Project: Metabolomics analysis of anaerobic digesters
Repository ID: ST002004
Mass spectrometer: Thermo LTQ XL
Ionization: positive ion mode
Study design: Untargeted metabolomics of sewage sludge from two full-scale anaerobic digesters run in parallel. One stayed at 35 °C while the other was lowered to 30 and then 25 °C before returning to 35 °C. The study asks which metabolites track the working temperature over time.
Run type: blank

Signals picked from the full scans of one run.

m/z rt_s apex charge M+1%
288.116 182 8.4e3 - -
67.029 182 4.9e3 - -
60.044 183 3.1e5 - -
80.947 183 4.5e3 - -
59.060 184 2.6e5 - -
164.110 184 1.4e5 - -
371.298 185 8.6e3 - -
104.992 187 1.1e4 - -
268.096 188 1.4e4 - -
286.105 188 1.1e4 - -
96.921 188 8.7e3 - -
79.991 188 7.8e3 - -
224.185 188 4.6e3 - -
252.019 188 4.5e3 - -
288.117 189 7.0e3 - -
212.820 189 5.6e3 - -
81.044 190 7.4e3 - -
325.069 190 7.4e3 - -
172.152 190 7.1e3 - -
483.408 191 4.8e3 - -
61.047 191 5.9e3 - -
145.097 192 4.7e3 - -
80.993 192 4.5e3 - -
371.298 193 1.0e4 - -
523.301 193 5.3e3 - -
104.992 195 1.7e4 - -
152.958 195 1.6e4 - -
105.042 195 1.5e4 - -
96.921 195 1.1e4 - -
168.933 195 1.0e4 - -
168.068 195 6.2e3 - -
333.299 195 4.6e3 - -
59.060 197 2.9e5 - -
268.097 198 1.2e4 - -
286.126 198 5.0e3 - -
435.250 200 5.4e3 - -
59.060 204 3.3e5 - -
330.336 204 1.7e4 - -
105.042 204 1.3e4 - -
122.096 204 6.0e3 - -
382.028 204 5.7e3 - -
95.060 204 5.4e3 - -
166.974 205 1.2e4 - -
394.352 205 1.1e4 - -
143.081 205 1.0e4 - -
424.362 205 8.5e3 - -
79.029 205 4.7e3 - -
452.393 206 7.3e3 - -
306.263 207 1.4e4 - -
82.052 207 5.8e3 - -
286.121 209 1.1e4 - -
251.185 209 5.3e3 - -
163.132 209 4.5e3 - -
112.050 209 6.2e3 - -
158.153 209 6.0e3 - -
59.060 211 3.4e5 - -
286.100 211 5.6e3 - -
288.117 212 8.3e3 - -
165.109 212 6.9e3 - -
67.029 212 6.6e3 - -
553.207 212 5.7e3 - -
165.113 213 7.6e3 - -
114.091 214 1.5e4 - -
123.092 214 1.1e4 - -
81.044 214 6.2e3 - -
251.185 214 5.1e3 - -
479.275 214 5.0e3 - -
59.060 215 3.1e5 - -
83.060 215 3.0e4 - -
571.219 215 5.2e3 - -
124.087 216 9.2e3 - -
172.152 216 9.2e3 - -
56.049 216 5.5e3 - -
112.895 217 1.5e4 - -
377.325 217 6.0e3 - -
540.445 217 5.0e3 - -
286.128 218 4.6e3 - -
60.044 219 3.6e5 - -
164.110 219 1.2e5 - -
112.050 219 5.7e3 - -
64.017 220 5.6e3 - -
123.940 220 4.9e3 - -
79.029 222 5.5e3 - -
316.320 222 5.1e3 - -
88.075 223 3.3e5 - -
171.149 223 8.5e4 - -
194.854 223 5.4e3 - -
212.821 223 4.9e3 - -
325.072 224 1.1e4 - -
105.042 224 1.1e4 - -
391.284 224 9.4e3 - -
112.050 224 6.1e3 - -
609.175 224 5.3e3 - -
268.099 225 5.8e3 - -
59.060 226 3.2e5 - -
350.326 226 1.1e4 - -
354.284 226 6.4e3 - -
118.086 226 1.4e4 - -
82.052 226 6.0e3 - -
145.097 226 5.4e3 - -
59.060 227 2.8e5 - -
286.107 227 1.2e4 - -
136.940 227 5.6e3 - -
363.310 227 5.3e3 - -
131.081 228 1.0e4 - -
104.992 229 8.1e3 - -
113.045 229 6.9e3 - -
210.993 230 6.2e3 - -
136.061 232 7.7e3 - -
397.294 233 7.8e3 - -
113.046 233 6.2e3 - -
289.112 233 5.9e3 - -
95.024 233 5.5e3 - -
177.043 233 4.9e3 - -
210.079 234 7.2e3 - -
325.072 235 1.3e4 - -
326.065 235 7.9e3 - -
104.992 235 6.9e3 - -
165.113 235 6.7e3 - -
235.190 236 4.9e3 - -
122.096 236 4.6e3 - -
172.133 237 6.9e3 - -
711.069 237 5.5e3 - -
212.820 237 5.0e3 - -
289.112 237 4.5e3 - -
59.060 238 3.1e5 1 2
199.180 238 1.2e4 - -
124.087 238 1.0e4 - -
316.320 238 4.7e3 - -
207.159 239 1.2e4 - -
553.207 239 5.3e3 - -
88.075 241 3.4e5 - -
114.091 241 1.2e4 - -
60.044 244 3.7e5 - -
286.120 245 9.7e3 - -
288.117 245 8.8e3 - -
82.052 245 6.2e3 - -
239.105 245 5.7e3 - -
111.066 246 6.4e4 - -
80.993 246 7.1e3 - -
268.096 247 1.4e4 - -
122.096 247 5.6e3 - -
286.121 248 1.2e4 - -
439.382 248 4.6e3 - -
59.060 249 2.5e5 - -
88.075 250 3.8e5 - -
60.044 251 3.6e5 - -
59.060 251 3.1e5 - -
325.072 251 1.1e4 - -
303.308 251 5.8e3 - -
168.932 252 1.2e4 - -
540.446 252 5.0e3 - -
60.044 253 3.4e5 - -
377.325 254 5.5e3 - -
415.326 254 4.7e3 - -
371.298 256 1.0e4 - -
435.250 256 4.6e3 - -
268.098 257 1.2e4 - -
715.063 257 5.5e3 - -
96.921 258 8.1e3 - -
496.419 258 7.8e3 - -
79.029 259 4.5e3 - -
118.086 260 1.2e4 - -
104.992 260 9.4e3 - -
268.095 260 5.5e3 - -
60.044 261 3.6e5 - -
74.096 261 6.6e4 - -
81.044 261 6.3e3 - -
166.106 262 5.3e3 - -
336.310 262 5.1e3 - -
112.895 263 1.4e4 - -
165.113 263 6.8e3 - -
81.044 264 9.3e3 - -
244.190 265 2.9e4 1 11
326.066 265 8.2e3 - -
252.019 265 6.0e3 - -
284.221 265 5.1e3 - -
60.044 265 3.3e5 - -
226.180 265 9.3e3 - -
179.040 265 4.7e3 - -
286.122 266 8.2e3 - -
59.060 269 3.0e5 1 1
89.079 269 9.5e3 - -
377.326 269 5.8e3 - -
269.100 269 5.1e3 - -
286.099 269 5.0e3 - -
230.175 269 4.8e3 - -
325.072 271 1.2e4 - -
82.052 272 6.5e3 - -
382.027 273 5.5e3 - -
523.301 273 4.8e3 - -
60.044 274 3.7e5 - -
88.075 275 3.6e5 - -
166.097 275 6.0e3 - -
59.060 276 3.1e5 - -
81.987 276 4.4e4 - -
105.042 276 1.3e4 - -
326.066 276 1.1e4 - -
164.110 280 1.6e5 - -
325.072 280 1.1e4 - -
